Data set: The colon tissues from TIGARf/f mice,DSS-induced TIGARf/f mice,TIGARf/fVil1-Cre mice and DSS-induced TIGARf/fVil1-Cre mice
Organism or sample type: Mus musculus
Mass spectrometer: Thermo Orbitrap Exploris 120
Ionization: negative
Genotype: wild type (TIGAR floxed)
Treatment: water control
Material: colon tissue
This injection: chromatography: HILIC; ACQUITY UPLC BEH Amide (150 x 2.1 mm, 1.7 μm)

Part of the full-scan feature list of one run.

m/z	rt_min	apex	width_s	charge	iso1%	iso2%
866.5907	2.48	1.8e6	16	-	-	-
864.5759	2.48	1.6e6	12	-	-	-
194.0128	2.49	4.0e6	7	1	6	5
206.9390	2.49	2.2e6	14	-	-	-
218.9583	2.49	2.1e6	103	1	6	-
85.0043	2.49	1.9e6	1	-	-	-
208.9358	2.49	1.2e6	15	-	-	-
201.9430	2.49	1.1e6	2	-	-	-
116.9286	2.51	1.6e6	5	-	-	-
183.0662	2.52	2.6e7	5	1	10	1
85.0043	2.52	1.4e6	3	-	-	-
139.0765	2.53	1.7e6	6	1	9	-
869.6103	2.53	1.2e6	17	-	-	-
119.9761	2.54	2.6e6	5	-	-	-
868.6062	2.55	2.4e6	22	-	-	-
116.9289	2.57	1.6e6	1	-	-	-
838.5601	2.57	1.0e6	12	-	-	-
227.9500	2.59	1.4e6	74	-	-	-
465.2855	2.59	1.9e6	8	1	30	6
405.2641	2.60	1.0e6	8	1	29	-
223.9543	2.61	3.7e6	73	-	-	-
85.0043	2.61	1.4e6	5	-	-	-
840.5756	2.63	6.1e6	20	1	50	-
119.9761	2.64	2.7e6	4	1	2	-
823.5609	2.64	1.1e6	13	-	-	-
842.5902	2.66	4.7e6	12	1	45	-
85.0043	2.66	1.2e6	10	-	-	-
119.9761	2.67	2.4e6	2	-	-	-
135.0452	2.67	1.3e6	7	-	-	-
844.6043	2.69	1.8e6	18	1	40	-
287.9943	2.69	1.4e6	86	-	-	-
119.9761	2.70	2.3e6	3	-	-	-
225.9512	2.70	2.1e6	73	-	-	-
210.0078	2.70	2.9e6	3	1	6	5
72.9931	2.70	1.4e6	2	-	-	-
814.5600	2.73	1.6e6	11	1	53	-
240.9696	2.73	4.5e6	74	-	-	-
242.9665	2.74	2.5e6	73	-	-	-
72.9931	2.74	1.2e6	2	-	-	-
235.9735	2.75	4.6e6	104	-	-	-
816.5757	2.75	4.5e6	17	1	51	-
409.3108	2.75	2.8e6	115	-	-	-
748.5280	2.75	2.5e6	18	1	43	-
746.5129	2.75	1.8e6	11	1	47	-
244.9652	2.75	1.7e6	72	-	-	-
818.5905	2.76	3.4e6	17	1	47	13
750.5434	2.76	1.6e6	18	1	46	-
790.5619	2.81	2.6e6	16	1	51	-
722.5129	2.82	3.1e6	16	1	47	-
85.0043	2.84	1.3e6	3	-	-	-
85.0043	2.86	1.4e6	7	-	-	-
234.9758	2.87	4.7e6	109	-	-	-
116.9286	2.87	1.3e6	7	-	-	-
401.0874	2.89	1.7e6	4	1	21	5
764.5200	2.91	1.0e6	14	1	36	-
514.3244	2.92	4.2e7	10	1	28	5
511.3500	2.92	8.8e6	10	1	30	6
487.3054	2.92	8.8e6	10	-	-	-
489.3020	2.92	2.8e6	10	-	-	-
766.5404	2.92	2.1e6	14	1	46	-
868.6062	2.97	1.6e6	6	1	48	-
866.5908	2.97	1.4e6	4	1	48	-
116.9286	2.98	1.3e6	3	-	-	-
217.9605	2.98	1.2e6	107	-	-	-
864.5762	2.99	1.4e6	3	1	52	-
187.0374	3.01	3.0e6	6	-	-	-
494.3346	3.01	1.3e6	10	1	30	-
488.3088	3.01	2.2e6	10	-	-	-
286.2388	3.01	1.8e6	6	1	17	-
843.5492	3.02	1.1e6	3	1	62	-
840.5756	3.02	6.0e6	3	1	49	-
236.9711	3.02	1.9e6	111	-	-	-
401.0874	3.03	1.1e6	3	1	23	-
838.5603	3.03	1.1e6	3	1	51	-
217.0030	3.03	1.7e7	110	-	-	-
116.9286	3.04	1.3e6	19	-	-	-
742.5392	3.06	1.2e6	12	-	-	-
842.5907	3.07	4.4e6	4	1	48	-
700.5285	3.09	1.3e6	14	-	-	-
218.0064	3.10	1.2e6	96	-	-	-
814.5602	3.11	1.3e6	4	1	47	-
816.5758	3.11	4.6e6	3	1	46	-
818.5906	3.12	3.4e6	4	1	45	14
201.0255	3.12	3.0e6	113	-	-	-
748.5280	3.12	2.5e6	3	1	47	-
750.5434	3.12	1.4e6	5	1	41	-
746.5131	3.14	2.0e6	3	1	46	-
790.5605	3.15	2.5e6	4	1	48	-
722.5129	3.16	3.3e6	3	1	48	-
85.0043	3.17	1.2e6	3	-	-	-
121.0295	3.18	1.2e6	5	-	-	-
141.0170	3.21	5.4e6	55	-	-	-
216.8804	3.21	1.4e6	42	-	-	-
766.5393	3.22	2.1e6	3	1	47	-
243.8993	3.22	1.5e7	41	-	-	-
85.0043	3.23	1.3e6	5	-	-	-
245.8948	3.24	6.1e6	41	-	-	-
219.9775	3.25	1.8e6	55	-	-	-
700.5285	3.25	1.5e6	3	1	46	-
85.0043	3.26	1.1e6	3	-	-	-
199.8499	3.28	1.6e6	38	1	10	44
163.0183	3.29	8.5e6	3	1	5	4
136.0074	3.29	4.5e6	3	1	3	5
197.8522	3.29	2.7e6	37	-	-	-
247.9959	3.29	1.9e6	3	1	4	6
742.5391	3.29	1.1e6	3	1	42	-
209.9491	3.29	3.4e6	27	1	14	15
195.8552	3.29	2.0e6	38	-	-	-
225.9267	3.35	1.2e6	22	-	-	-
85.0044	3.35	1.1e6	4	-	-	-
122.9758	3.41	1.8e6	19	-	-	-
85.0043	3.42	1.2e6	1	-	-	-
85.0043	3.47	1.2e6	5	-	-	-
134.0473	3.49	1.7e6	3	1	7	-
304.1038	3.55	1.0e6	12	-	-	-
286.0933	3.56	1.9e6	12	-	-	-
85.0043	3.61	1.4e6	9	-	-	-
367.0989	3.63	6.1e6	12	1	13	3
761.5813	3.66	2.0e6	3	1	48	11
407.2798	3.67	1.5e6	3	1	27	3
174.8287	3.69	3.2e6	33	-	-	-
170.8332	3.70	1.1e7	34	1	5	67
168.8363	3.70	7.1e6	35	-	-	-
243.0622	3.72	4.3e6	2	1	10	2
279.0390	3.72	1.7e6	3	1	10	31
82.2775	3.76	1.8e6	1	-	-	-
720.5028	3.77	1.5e6	3	1	45	9
85.0043	3.77	1.4e6	5	-	-	-
737.5181	3.78	1.5e7	3	1	44	11
582.3776	3.78	2.4e6	3	1	31	6
740.4926	3.78	4.4e7	3	1	43	11
713.4736	3.78	3.3e7	3	1	41	37
82.2776	3.78	2.2e6	2	-	-	-
79.2754	3.78	1.7e6	3	-	-	-
87.0087	3.79	2.0e6	2	-	-	-
135.0313	3.80	8.7e6	2	1	6	-
122.9758	3.80	2.8e6	17	1	3	5
87.0088	3.81	2.0e6	4	1	4	-
146.9660	3.81	3.0e6	6	-	-	-
554.3463	3.83	4.3e6	3	1	29	6
85.0043	3.84	1.2e6	5	-	-	-
582.3775	3.86	1.9e7	3	1	32	6
565.3624	3.86	1.6e6	3	1	30	6
85.0043	3.86	1.5e6	9	1	3	-
87.0087	3.87	1.7e6	4	-	-	-
580.3620	3.88	3.4e6	3	1	31	-
568.3620	3.88	1.2e6	3	1	29	7
243.8993	3.89	2.1e6	3	-	-	-
197.8522	3.89	1.3e6	5	-	-	-
195.8552	3.89	1.1e6	5	-	-	-
578.3462	3.91	3.0e6	3	1	31	-
554.3462	3.92	3.8e7	3	1	29	6
557.3208	3.92	1.3e6	3	1	27	7
537.3309	3.92	3.1e6	3	1	28	6
480.3091	3.92	2.0e6	3	1	28	4
340.0798	3.92	1.8e6	6	1	14	34
462.2987	3.92	1.2e6	3	1	28	-
636.3492	3.92	1.1e6	3	1	34	-
530.3017	3.92	1.1e6	3	1	32	32
540.3305	3.94	1.2e6	3	1	31	8
243.8993	3.95	2.2e6	14	-	-	-
436.2830	3.95	2.3e6	3	1	24	4
885.5493	4.01	2.2e6	3	1	55	-
85.0043	4.02	1.4e6	1	-	-	-
367.0989	4.03	4.7e6	5	1	13	3
500.2780	4.03	1.3e6	3	1	29	-
480.3094	4.04	2.9e6	3	1	25	5
340.0798	4.04	1.9e6	6	1	14	33
857.5182	4.04	1.0e6	2	1	46	-
478.2936	4.05	2.2e6	3	1	25	-
452.2780	4.09	2.4e6	3	1	24	4
85.0043	4.13	1.4e6	2	-	-	-
85.0043	4.27	1.3e6	5	-	-	-
161.0092	4.29	1.1e6	3	1	6	-
407.2798	4.30	1.2e6	2	1	28	3
85.0043	4.36	1.3e6	2	-	-	-
85.0043	4.48	1.5e6	4	-	-	-
141.0170	4.49	4.5e6	9	-	-	-
197.8522	4.51	2.6e6	36	-	-	-
195.8552	4.51	1.9e6	36	-	-	-
199.8499	4.51	1.4e6	36	-	-	-
134.8947	4.52	1.5e6	2	-	-	-
236.9798	4.52	1.0e6	3	-	-	-
243.8993	4.53	5.4e6	1	-	-	-
255.8222	4.53	3.1e6	2	-	-	-
257.8192	4.53	2.9e6	2	-	-	-
245.8948	4.53	2.2e6	1	-	-	-
219.8454	4.53	2.0e6	3	-	-	-
261.8924	4.53	1.3e6	1	-	-	-
221.8424	4.53	1.2e6	2	-	-	-
216.8804	4.53	2.0e6	1	-	-	-
136.8917	4.53	1.5e6	1	-	-	-
169.8342	4.53	1.2e6	3	-	-	-
218.8765	4.53	1.1e6	1	-	-	-
155.8656	4.53	1.1e6	2	-	-	-
170.8332	4.54	3.2e7	24	1	5	67
168.8363	4.54	2.1e7	24	-	-	-
174.8285	4.54	8.3e6	34	-	-	-
134.8947	4.54	8.0e6	1	-	-	-
195.8109	4.54	4.6e6	2	1	3	-
